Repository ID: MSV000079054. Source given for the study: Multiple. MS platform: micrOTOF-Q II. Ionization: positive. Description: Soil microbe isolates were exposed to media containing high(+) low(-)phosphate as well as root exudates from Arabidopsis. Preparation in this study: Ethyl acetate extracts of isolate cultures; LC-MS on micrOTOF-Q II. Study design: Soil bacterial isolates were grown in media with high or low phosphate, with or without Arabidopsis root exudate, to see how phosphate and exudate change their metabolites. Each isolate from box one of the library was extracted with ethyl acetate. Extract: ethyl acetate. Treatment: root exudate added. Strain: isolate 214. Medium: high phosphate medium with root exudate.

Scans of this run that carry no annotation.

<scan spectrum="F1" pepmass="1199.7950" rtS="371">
<msms>
<p mz="219.176" intensity="29"/>
<p mz="220.181" intensity="10"/>
<p mz="681.437" intensity="7"/>
<p mz="732.421" intensity="8"/>
<p mz="897.578" intensity="7"/>
<p mz="899.601" intensity="28"/>
<p mz="900.603" intensity="11"/>
<p mz="921.582" intensity="100"/>
<p mz="922.581" intensity="70"/>
<p mz="923.586" intensity="20"/>
<p mz="1197.763" intensity="41"/>
</msms>
</scan>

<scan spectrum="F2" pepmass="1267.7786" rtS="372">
<msms>
<p mz="921.591" intensity="3"/>
<p mz="922.594" intensity="3"/>
<p mz="1197.759" intensity="12"/>
<p mz="1198.757" intensity="11"/>
<p mz="1199.772" intensity="100"/>
<p mz="1200.776" intensity="55"/>
<p mz="1201.778" intensity="21"/>
<p mz="1202.790" intensity="4"/>
</msms>
</scan>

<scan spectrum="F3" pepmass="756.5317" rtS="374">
<msms>
<p mz="150.130" intensity="9"/>
<p mz="158.962" intensity="7"/>
<p mz="711.383" intensity="10"/>
<p mz="712.384" intensity="17"/>
<p mz="713.386" intensity="14"/>
<p mz="725.050" intensity="5"/>
<p mz="752.976" intensity="4"/>
<p mz="753.518" intensity="6"/>
<p mz="754.823" intensity="5"/>
<p mz="756.533" intensity="100"/>
</msms>
</scan>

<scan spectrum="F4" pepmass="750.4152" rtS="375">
<msms>
<p mz="150.125" intensity="12"/>
<p mz="315.060" intensity="5"/>
<p mz="331.153" intensity="9"/>
<p mz="653.315" intensity="16"/>
<p mz="693.343" intensity="33"/>
<p mz="694.371" intensity="21"/>
<p mz="695.333" intensity="7"/>
<p mz="709.376" intensity="100"/>
<p mz="710.391" intensity="50"/>
<p mz="711.378" intensity="44"/>
<p mz="712.374" intensity="13"/>
<p mz="747.494" intensity="7"/>
<p mz="748.530" intensity="8"/>
</msms>
</scan>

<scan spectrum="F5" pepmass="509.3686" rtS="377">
<msms>
<p mz="287.175" intensity="27"/>
<p mz="467.379" intensity="4"/>
<p mz="469.376" intensity="50"/>
<p mz="470.381" intensity="15"/>
<p mz="507.393" intensity="4"/>
<p mz="509.364" intensity="100"/>
</msms>
</scan>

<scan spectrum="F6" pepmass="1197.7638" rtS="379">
<msms>
<p mz="259.170" intensity="3"/>
<p mz="608.415" intensity="100"/>
<p mz="609.419" intensity="54"/>
<p mz="610.422" intensity="13"/>
<p mz="611.427" intensity="3"/>
<p mz="897.581" intensity="2"/>
<p mz="1195.736" intensity="14"/>
<p mz="1197.762" intensity="12"/>
</msms>
</scan>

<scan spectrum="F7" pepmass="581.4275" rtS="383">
<msms>
<p mz="136.113" intensity="19"/>
<p mz="263.203" intensity="8"/>
<p mz="291.222" intensity="5"/>
<p mz="312.880" intensity="11"/>
<p mz="313.182" intensity="100"/>
<p mz="314.186" intensity="23"/>
<p mz="330.880" intensity="8"/>
<p mz="341.209" intensity="78"/>
<p mz="342.211" intensity="24"/>
<p mz="343.209" intensity="17"/>
<p mz="578.654" intensity="5"/>
<p mz="579.489" intensity="8"/>
</msms>
</scan>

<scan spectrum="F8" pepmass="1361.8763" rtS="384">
<msms>
<p mz="503.264" intensity="5"/>
<p mz="683.512" intensity="5"/>
<p mz="797.594" intensity="10"/>
<p mz="1141.766" intensity="12"/>
<p mz="1159.775" intensity="5"/>
<p mz="1201.797" intensity="5"/>
<p mz="1359.870" intensity="9"/>
<p mz="1361.857" intensity="100"/>
</msms>
</scan>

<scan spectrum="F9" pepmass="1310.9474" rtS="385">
<msms>
<p mz="226.956" intensity="14"/>
<p mz="366.893" intensity="9"/>
<p mz="566.871" intensity="13"/>
<p mz="663.365" intensity="11"/>
<p mz="703.412" intensity="8"/>
<p mz="787.621" intensity="8"/>
<p mz="797.586" intensity="14"/>
<p mz="817.627" intensity="10"/>
<p mz="979.749" intensity="10"/>
<p mz="1082.829" intensity="21"/>
<p mz="1155.861" intensity="11"/>
<p mz="1250.912" intensity="91"/>
<p mz="1251.904" intensity="100"/>
<p mz="1252.908" intensity="16"/>
</msms>
</scan>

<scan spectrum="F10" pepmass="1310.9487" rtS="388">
<msms>
<p mz="226.947" intensity="2"/>
<p mz="430.919" intensity="2"/>
<p mz="564.312" intensity="2"/>
<p mz="772.432" intensity="3"/>
<p mz="913.767" intensity="1"/>
<p mz="979.762" intensity="2"/>
<p mz="980.760" intensity="2"/>
<p mz="1023.801" intensity="1"/>
<p mz="1082.830" intensity="2"/>
<p mz="1153.848" intensity="1"/>
<p mz="1154.856" intensity="4"/>
<p mz="1173.800" intensity="1"/>
<p mz="1182.876" intensity="2"/>
<p mz="1250.912" intensity="13"/>
<p mz="1251.913" intensity="13"/>
<p mz="1252.918" intensity="8"/>
<p mz="1253.935" intensity="3"/>
<p mz="1310.940" intensity="100"/>
</msms>
</scan>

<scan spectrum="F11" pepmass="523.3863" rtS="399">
<msms>
<p mz="355.201" intensity="2"/>
<p mz="397.223" intensity="3"/>
<p mz="483.379" intensity="2"/>
<p mz="484.413" intensity="2"/>
<p mz="520.258" intensity="3"/>
<p mz="520.346" intensity="5"/>
<p mz="521.427" intensity="8"/>
<p mz="523.383" intensity="100"/>
</msms>
</scan>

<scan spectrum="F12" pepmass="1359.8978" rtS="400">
<msms>
<p mz="517.269" intensity="3"/>
<p mz="1181.787" intensity="4"/>
<p mz="1182.799" intensity="5"/>
<p mz="1333.856" intensity="3"/>
<p mz="1357.755" intensity="6"/>
<p mz="1359.881" intensity="100"/>
</msms>
</scan>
